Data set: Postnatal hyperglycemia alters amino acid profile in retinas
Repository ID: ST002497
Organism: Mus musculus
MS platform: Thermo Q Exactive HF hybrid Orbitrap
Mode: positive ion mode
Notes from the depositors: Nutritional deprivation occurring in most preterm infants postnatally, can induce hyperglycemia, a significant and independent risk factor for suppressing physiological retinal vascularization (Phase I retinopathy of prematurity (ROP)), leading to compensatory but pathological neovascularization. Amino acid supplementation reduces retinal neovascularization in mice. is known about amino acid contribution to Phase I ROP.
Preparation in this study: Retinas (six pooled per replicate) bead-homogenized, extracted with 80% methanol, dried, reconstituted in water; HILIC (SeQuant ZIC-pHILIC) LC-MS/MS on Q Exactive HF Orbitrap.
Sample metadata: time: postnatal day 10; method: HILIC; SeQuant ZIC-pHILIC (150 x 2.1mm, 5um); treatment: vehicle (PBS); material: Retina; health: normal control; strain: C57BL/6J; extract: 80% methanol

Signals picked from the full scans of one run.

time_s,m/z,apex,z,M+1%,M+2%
552,354.2018,6.8e4,-,-,-
552,115.4040,6.3e4,-,-,-
552,297.0792,5.3e4,-,-,-
552,397.2553,4.0e4,-,-,-
553,121.0876,2.4e5,-,-,-
553,70.0551,2.1e5,-,-,-
553,115.7255,1.8e5,-,-,-
553,116.4174,1.4e5,-,-,-
553,194.0476,1.2e5,-,-,-
553,115.7279,1.2e5,-,-,-
553,628.3104,5.7e4,-,-,-
553,445.1645,4.1e4,-,-,-
555,237.1472,3.1e5,-,-,-
555,160.0341,2.9e5,-,-,-
555,253.1154,1.3e5,-,-,-
555,152.0704,9.5e4,-,-,-
555,163.0534,9.4e4,-,-,-
555,112.0510,8.1e4,-,-,-
555,353.4284,5.2e4,-,-,-
555,176.0915,5.1e4,-,-,-
555,88.3565,4.7e4,-,-,-
555,301.0820,4.6e4,-,-,-
555,78.2671,4.4e4,-,-,-
556,117.0509,3.4e5,-,-,-
556,70.0762,1.9e5,-,-,-
556,158.0922,1.8e5,-,-,-
556,124.0886,1.8e5,-,-,-
556,285.0825,1.5e5,-,-,-
556,400.1459,8.7e4,-,-,-
556,100.5297,5.6e4,-,-,-
556,279.2525,5.1e4,-,-,-
556,333.1717,4.9e4,-,-,-
556,202.1798,4.2e4,-,-,-
557,70.0553,2.0e5,-,-,-
557,190.1263,1.4e5,-,-,-
557,116.4149,1.1e5,-,-,-
559,70.0766,1.8e5,-,-,-
559,246.0944,1.5e5,-,-,-
559,113.1077,1.4e5,-,-,-
559,219.0185,1.3e5,-,-,-
559,307.0643,1.2e5,-,-,-
559,319.1257,6.3e4,-,-,-
559,218.1131,6.3e4,-,-,-
559,174.1485,4.6e4,-,-,-
559,71.0628,4.2e4,-,-,-
559,213.0943,3.9e4,-,-,-
560,126.0663,2.4e5,-,-,-
560,290.1593,1.4e5,-,-,-
560,363.0897,6.4e4,-,-,-
560,306.1166,5.0e4,-,-,-
561,116.0023,4.6e5,-,-,-
561,211.1048,3.6e5,-,-,-
561,145.0993,2.6e5,-,-,-
561,297.1441,7.9e4,-,-,-
561,240.0952,3.5e4,-,-,-
563,170.0515,6.3e4,-,-,-
563,214.0987,4.7e4,-,-,-
563,252.0949,4.6e4,-,-,-
563,198.1233,4.4e4,-,-,-
564,182.1257,3.8e5,-,-,-
564,284.1347,1.3e5,-,-,-
565,385.1365,1.1e5,-,-,-
565,170.1322,9.5e4,-,-,-
565,429.1004,8.5e4,-,-,-
565,298.1141,8.4e4,-,-,-
565,277.0307,5.9e4,-,-,-
565,437.1323,5.3e4,-,-,-
565,109.0764,4.0e4,-,-,-
565,230.1131,4.0e4,-,-,-
567,118.0652,3.1e5,-,-,-
567,363.1543,2.3e5,1,20,-
567,121.0649,1.9e5,-,-,-
567,236.0721,1.4e5,-,-,-
567,304.0955,8.7e4,-,-,-
567,260.0579,7.6e4,-,-,-
567,373.1819,6.1e4,-,-,-
567,188.0701,5.6e4,-,-,-
567,164.0702,5.5e4,-,-,-
567,222.8015,5.4e4,-,-,-
567,96.0687,5.2e4,-,-,-
567,220.0366,4.8e4,-,-,-
567,126.1026,4.4e4,-,-,-
567,219.1334,4.2e4,-,-,-
567,101.0697,3.8e4,-,-,-
567,74.0607,3.7e4,-,-,-
568,191.1047,4.3e5,-,-,-
568,95.0497,4.2e5,1,5,-
568,162.0742,3.6e5,-,-,-
568,212.0385,7.4e4,-,-,-
568,156.0742,7.3e4,-,-,-
568,177.0868,7.1e4,-,-,-
568,171.0892,6.7e4,-,-,-
568,230.0954,5.6e4,-,-,-
568,207.0972,5.3e4,-,-,-
568,206.0808,5.1e4,-,-,-
568,107.0494,4.1e4,-,-,-
568,395.1639,3.5e4,-,-,-
570,130.0675,1.8e5,-,-,-
570,250.0504,1.7e5,-,-,-
570,183.0781,1.6e5,-,-,-
570,223.1073,1.5e5,-,-,-
570,265.0901,4.9e4,-,-,-
570,192.0863,4.8e4,-,-,-
570,109.0652,4.6e4,-,-,-
570,288.2025,4.4e4,-,-,-
571,214.0903,3.3e5,-,-,-
571,175.0575,3.2e5,-,-,-
571,143.0814,2.2e5,-,-,-
571,134.1175,2.1e5,-,-,-
571,100.1126,9.8e4,-,-,-
571,182.2145,9.1e4,-,-,-
571,192.1560,8.7e4,-,-,-
571,127.0760,7.9e4,-,-,-
571,136.1042,7.4e4,-,-,-
571,212.1501,7.3e4,-,-,-
571,137.0596,6.9e4,-,-,-
571,103.0546,6.2e4,-,-,-
571,160.1078,5.0e4,-,-,-
571,98.0782,4.8e4,-,-,-
571,186.0758,4.7e4,-,-,-
571,257.1524,4.6e4,-,-,-
571,199.0685,4.3e4,-,-,-
571,334.1060,4.2e4,-,-,-
571,144.0961,3.7e4,-,-,-
573,243.1084,3.3e5,1,10,-
573,393.1684,1.3e5,1,22,-
573,112.0509,9.7e4,-,-,-
573,181.9464,9.4e4,-,-,-
573,256.0811,7.8e4,-,-,-
573,269.1240,7.5e4,-,-,-
573,222.0968,7.4e4,-,-,-
573,269.1103,7.1e4,-,-,-
573,260.1964,6.7e4,-,-,-
573,115.1233,4.2e4,-,-,-
573,164.0665,3.6e4,-,-,-
574,161.0920,4.2e5,-,-,-
574,247.1283,3.4e5,1,11,-
574,243.0947,2.5e5,-,-,-
574,88.0763,2.1e5,-,-,-
574,248.1235,1.0e5,-,-,-
574,231.1448,1.0e5,-,-,-
574,220.1176,7.3e4,-,-,-
574,249.1076,6.5e4,-,-,-
574,128.0706,6.0e4,-,-,-
574,235.9126,5.8e4,-,-,-
574,165.0919,5.8e4,-,-,-
574,232.0424,4.7e4,-,-,-
574,142.0863,4.2e4,-,-,-
574,206.0667,3.8e4,-,-,-
575,100.0762,3.5e5,-,-,-
575,204.0863,2.4e5,-,-,-
575,190.1434,1.9e5,-,-,-
575,155.1542,1.8e5,-,-,-
575,369.2126,1.5e5,1,19,-
575,193.0945,1.3e5,-,-,-
575,221.1128,1.3e5,-,-,-
575,84.0644,9.6e4,-,-,-
575,195.0736,9.0e4,-,-,-
575,347.0942,8.8e4,-,-,-
577,150.0774,2.4e5,-,-,-
577,124.0871,2.1e5,-,-,-
577,181.0079,1.7e5,-,-,-
577,168.0628,1.0e5,-,-,-
577,248.0266,9.2e4,-,-,-
577,356.1212,8.9e4,-,-,-
577,180.0689,6.6e4,-,-,-
577,268.1035,5.4e4,-,-,-
578,162.2236,4.6e5,-,-,-
578,161.9742,1.1e5,-,-,-
578,85.0289,1.1e5,-,-,-
578,283.1163,9.6e4,-,-,-
578,146.0923,9.6e4,-,-,-
578,162.3614,7.2e4,-,-,-
580,162.0010,2.9e5,-,-,-
580,144.0654,1.2e5,-,-,-
580,105.0427,1.1e5,-,-,-
580,157.0767,7.5e4,-,-,-
580,904.7652,7.4e4,-,-,-
581,160.0226,1.0e5,-,-,-
581,244.0787,8.9e4,-,-,-
581,393.0949,6.2e4,-,-,-
583,283.1225,4.6e5,-,-,-
583,162.6842,2.5e5,-,-,-
583,904.7817,1.1e5,-,-,-
583,186.9349,8.4e4,-,-,-
583,133.8407,7.5e4,-,-,-
583,228.1074,7.3e4,-,-,-
583,461.6155,7.1e4,-,-,-
583,88.3562,6.2e4,-,-,-
583,100.5284,4.7e4,-,-,-
584,371.1127,4.5e5,1,12,-
584,128.9536,3.6e5,-,-,-
584,161.5459,2.1e5,-,-,-
584,162.6807,2.0e5,-,-,-
584,162.3616,1.7e5,-,-,-
584,222.8020,1.6e5,-,-,-
584,85.0290,1.3e5,-,-,-
584,161.8621,1.2e5,-,-,-
584,201.1230,9.9e4,-,-,-
584,344.0905,8.1e4,-,-,-
584,279.2523,8.0e4,-,-,-
584,168.9457,7.3e4,-,-,-
584,115.4037,7.3e4,-,-,-
584,461.6213,7.2e4,-,-,-
584,87.0446,6.8e4,-,-,-
584,78.2671,6.1e4,-,-,-
584,130.0499,5.7e4,-,-,-
584,69.8123,4.7e4,-,-,-
585,161.5420,2.7e5,-,-,-
585,161.1304,2.5e5,-,-,-
585,260.0736,1.6e5,-,-,-
585,323.2171,1.3e5,-,-,-
585,348.0699,1.2e5,-,-,-
585,199.0361,1.0e5,-,-,-
585,353.4256,1.0e5,-,-,-
585,279.2488,8.2e4,-,-,-
585,454.1263,6.6e4,-,-,-
585,226.1897,6.3e4,-,-,-
585,88.3552,6.0e4,-,-,-
585,130.9665,5.1e4,-,-,-
585,100.5296,4.8e4,-,-,-
585,69.8116,4.3e4,-,-,-
587,148.0966,1.4e5,-,-,-
587,101.0602,1.3e5,-,-,-
587,147.1145,1.2e5,-,-,-
587,271.0920,1.2e5,-,-,-
587,628.3136,1.2e5,-,-,-
587,233.9144,7.6e4,-,-,-
587,226.1927,6.3e4,-,-,-
587,276.1439,5.6e4,-,-,-
588,269.0392,3.1e5,-,-,-
588,162.0808,2.3e5,-,-,-
588,291.0211,1.7e5,-,-,-
588,149.0232,4.4e4,-,-,-
589,162.0367,4.7e5,-,-,-
589,146.1502,2.2e5,-,-,-
589,161.5467,1.7e5,-,-,-
589,161.9697,1.1e5,-,-,-
589,123.0405,6.0e4,-,-,-
589,86.0971,5.0e4,-,-,-
590,279.1182,1.6e5,-,-,-
590,174.0327,6.1e4,-,-,-
590,112.0873,5.4e4,-,-,-
592,407.1104,2.6e5,-,-,-
592,144.1019,2.4e5,-,-,-
592,146.0863,2.0e5,-,-,-
592,197.0893,1.5e5,-,-,-
592,176.0915,1.4e5,-,-,-
592,254.0689,1.3e5,-,-,-
592,263.0692,7.4e4,-,-,-
592,139.0501,6.8e4,-,-,-
592,364.2688,5.9e4,-,-,-
593,596.2170,2.2e5,-,-,-
593,274.1868,9.1e4,-,-,-
593,127.0504,6.3e4,-,-,-
593,190.1183,5.8e4,-,-,-
593,276.0509,5.6e4,-,-,-
593,178.1071,4.3e4,-,-,-
593,253.1470,3.8e4,-,-,-
594,169.0580,1.0e5,-,-,-
594,241.1291,6.1e4,-,-,-
594,127.1230,5.2e4,-,-,-
594,218.0420,4.9e4,-,-,-
594,172.1160,4.4e4,-,-,-
594,275.1232,4.2e4,-,-,-
596,188.0350,4.1e5,-,-,-
596,201.0156,3.7e5,-,-,-
596,129.0659,3.6e5,-,-,-
596,147.0764,2.4e5,-,-,-
596,222.9975,1.9e5,-,-,-
596,270.1192,1.6e5,-,-,-
596,343.2336,1.1e5,-,-,-
596,244.9794,7.0e4,-,-,-
596,163.0534,6.8e4,-,-,-
596,220.0635,6.4e4,-,-,-
596,260.1237,4.7e4,-,-,-
597,160.1084,2.2e5,-,-,-
597,322.1063,1.6e5,-,-,-
597,172.1205,1.4e5,2,27,-
597,304.0956,1.3e5,-,-,-
597,194.0487,6.7e4,-,-,-
597,149.0267,6.3e4,-,-,-
597,291.1545,4.5e4,-,-,-
597,305.0232,4.3e4,-,-,-
597,131.0816,4.3e4,-,-,-
597,212.1502,4.2e4,-,-,-
597,218.1021,3.8e4,-,-,-
597,200.1835,3.8e4,-,-,-
597,256.0899,3.6e4,-,-,-
597,182.0478,3.6e4,-,-,-
599,172.0669,4.4e5,-,-,-
599,283.0412,1.5e5,-,-,-
599,104.0899,6.3e4,-,-,-
599,111.0556,4.0e4,-,-,-
600,152.0567,3.5e5,-,-,-
600,246.1081,1.4e5,-,-,-
600,104.0516,9.3e4,-,-,-
600,206.1021,6.0e4,-,-,-
600,130.0864,3.9e4,-,-,-
602,219.0972,3.8e5,1,7,-
602,199.1803,3.3e5,-,-,-
602,80.9485,1.8e5,-,-,-
602,180.0863,6.4e4,-,-,-
602,192.0863,3.7e4,-,-,-
603,147.0222,7.3e4,-,-,-
603,233.0588,5.9e4,-,-,-
603,82.9456,4.7e4,-,-,-
603,145.0972,4.3e4,-,-,-
605,104.0906,7.6e4,-,-,-
606,248.1125,4.2e5,1,8,-
606,204.0977,3.9e5,1,5,-
606,206.0479,1.4e5,-,-,-
606,275.1345,1.3e5,-,-,-
606,232.1176,1.2e5,1,11,-
606,104.0519,9.8e4,-,-,-
606,190.0821,6.8e4,-,-,-
606,124.8975,4.6e4,-,-,-
607,453.1226,2.6e5,1,16,-
607,357.2127,1.2e5,-,-,-
607,163.0712,9.5e4,-,-,-
607,476.1988,7.4e4,1,22,-
607,185.0531,6.2e4,-,-,-
607,126.8955,5.5e4,-,-,-
607,257.1526,4.1e4,-,-,-
607,330.1292,3.9e4,-,-,-
610,406.1317,4.5e5,1,13,3
610,230.0955,6.8e4,-,-,-
610,429.2078,5.0e4,-,-,-
610,214.0987,3.6e4,1,25,-
612,314.0842,3.1e5,1,10,-
612,384.1497,2.7e5,1,13,-
612,277.0890,2.5e5,1,9,-
612,230.1133,2.5e5,1,10,-
612,292.1022,2.4e5,1,11,-
612,169.1334,1.2e5,1,9,-
612,711.0706,7.8e4,-,-,-
612,713.0679,7.6e4,-,-,-
612,401.1764,6.6e4,-,-,-
612,337.1601,6.2e4,-,-,-
612,715.0647,6.1e4,-,-,-
612,222.0970,5.8e4,-,-,-
612,389.1040,5.0e4,-,-,-
612,447.2197,4.8e4,-,-,-
612,247.1285,4.5e4,-,-,-
612,308.0906,4.2e4,-,-,-
612,717.0610,3.7e4,-,-,-
612,469.0967,3.6e4,-,-,-
612,290.1818,3.6e4,-,-,-
613,100.0762,4.3e5,1,3,-
613,272.1335,9.5e4,-,-,-
613,276.0646,3.6e4,-,-,-
615,168.0767,3.6e5,1,5,-
615,261.1189,7.6e4,-,-,-
616,214.0905,2.6e5,-,-,-
616,176.0777,1.9e5,-,-,-
616,250.0740,1.9e5,1,10,-
616,210.0605,8.8e4,-,-,-
616,87.0447,8.4e4,-,-,-
616,184.0731,6.1e4,-,-,-
616,194.0843,6.0e4,-,-,-
616,178.0708,5.8e4,-,-,-
616,225.0713,5.6e4,-,-,-
616,203.1388,5.5e4,-,-,-
616,238.0740,4.2e4,-,-,-
616,308.1212,4.1e4,-,-,-
616,260.9734,4.1e4,-,-,-
616,228.1074,3.8e4,-,-,-
616,198.0103,3.6e4,-,-,-
617,102.0554,4.7e5,1,3,-
617,183.0862,2.8e5,1,5,-
617,257.5888,6.0e4,2,26,-
617,200.1126,5.5e4,-,-,-
617,283.1008,5.5e4,-,-,-
617,339.0769,4.1e4,-,-,-
617,129.0547,3.9e4,-,-,-
617,355.1708,3.8e4,-,-,-
619,290.1342,2.8e5,-,-,-
619,238.9915,1.1e5,-,-,-
619,177.0869,5.7e4,-,-,-
619,298.1007,4.4e4,-,-,-
619,276.1186,4.1e4,-,-,-
620,90.0713,1.0e5,-,-,-
620,212.1519,4.2e4,-,-,-
620,162.0760,4.2e4,-,-,-
623,203.0150,2.9e5,1,3,9
623,250.0506,4.8e4,-,-,-
623,389.1664,4.5e4,-,-,-
624,283.0412,1.7e5,1,10,8
624,317.1928,7.5e4,-,-,-
624,258.0638,7.2e4,-,-,-
624,354.0768,6.0e4,-,-,-
624,188.0664,4.9e4,-,-,-
624,305.0232,3.8e4,-,-,-
625,233.1064,4.4e5,-,-,-
625,104.0906,1.3e5,-,-,-
625,265.0847,7.8e4,-,-,-
625,193.0816,5.8e4,-,-,-
625,245.0740,5.0e4,-,-,-
625,204.0322,3.5e4,-,-,-
628,286.1393,3.4e5,1,12,-
